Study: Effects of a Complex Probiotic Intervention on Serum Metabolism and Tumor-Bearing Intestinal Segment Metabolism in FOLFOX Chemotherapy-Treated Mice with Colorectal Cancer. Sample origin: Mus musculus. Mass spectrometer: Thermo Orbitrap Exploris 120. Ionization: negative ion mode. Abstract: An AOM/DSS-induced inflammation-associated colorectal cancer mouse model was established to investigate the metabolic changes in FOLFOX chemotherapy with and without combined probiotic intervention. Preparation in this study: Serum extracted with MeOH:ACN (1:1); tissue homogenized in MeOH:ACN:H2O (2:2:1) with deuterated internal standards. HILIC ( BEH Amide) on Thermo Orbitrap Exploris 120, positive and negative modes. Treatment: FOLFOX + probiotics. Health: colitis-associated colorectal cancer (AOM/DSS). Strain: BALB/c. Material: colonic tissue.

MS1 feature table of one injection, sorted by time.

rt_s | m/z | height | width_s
310 | 287.952 | 1.2e6 | 21
310 | 262.952 | 1.1e6 | 23
310 | 195.905 | 1.0e6 | 17
310 | 252.923 | 9.5e5 | 15
310 | 340.930 | 7.3e5 | 13
310 | 312.890 | 5.3e5 | 11
310 | 273.882 | 5.3e5 | 13
310 | 312.854 | 4.6e5 | 18
310 | 350.859 | 4.5e5 | 10
310 | 450.947 | 4.3e5 | 10
310 | 246.949 | 4.1e5 | 29
310 | 309.855 | 3.2e5 | 18
310 | 196.903 | 3.1e5 | 16
310 | 348.915 | 3.1e5 | 21
310 | 365.929 | 3.0e5 | 12
310 | 276.894 | 2.7e5 | 25
310 | 390.980 | 2.6e5 | 21
310 | 390.831 | 2.1e5 | 10
310 | 284.919 | 1.6e5 | 10
310 | 235.912 | 1.5e5 | 11
311 | 366.926 | 1.2e6 | 13
311 | 116.928 | 6.9e5 | 25
311 | 82.954 | 5.9e5 | 34
311 | 289.948 | 5.5e5 | 21
311 | 192.911 | 3.6e5 | 17
311 | 84.951 | 2.0e5 | 34
311 | 274.880 | 1.9e5 | 17
311 | 240.870 | 1.7e5 | 24
311 | 298.931 | 3.6e5 | 30
312 | 178.972 | 8.0e5 | 45
312 | 154.062 | 3.9e5 | 36
312 | 181.947 | 3.8e5 | 35
312 | 444.903 | 2.7e5 | 10
312 | 200.943 | 2.0e5 | 24
312 | 132.030 | 1.7e5 | 32
313 | 227.004 | 2.5e5 | 32
313 | 418.902 | 1.5e5 | 32
313 | 294.905 | 1.5e5 | 24
313 | 254.883 | 1.5e5 | 12
314 | 173.965 | 2.0e5 | 25
314 | 166.983 | 5.4e5 | 35
314 | 247.989 | 3.5e5 | 35
315 | 172.957 | 1.1e6 | 24
316 | 154.947 | 7.6e5 | 23
316 | 260.975 | 1.7e5 | 36
316 | 301.905 | 1.4e5 | 22
316 | 282.957 | 2.0e5 | 22
316 | 232.978 | 1.9e5 | 23
317 | 236.952 | 3.0e5 | 26
317 | 196.994 | 1.7e5 | 25
317 | 258.081 | 1.6e5 | 22
318 | 232.924 | 2.7e5 | 25
320 | 313.930 | 6.9e5 | 19
320 | 336.898 | 3.0e5 | 27
320 | 314.929 | 1.8e5 | 26
320 | 237.950 | 1.5e5 | 24
320 | 278.000 | 1.5e5 | 23
321 | 223.019 | 1.7e5 | 26
326 | 278.928 | 1.5e5 | 36
327 | 276.931 | 5.7e5 | 34
327 | 275.934 | 1.5e5 | 34
329 | 258.921 | 1.4e5 | 37
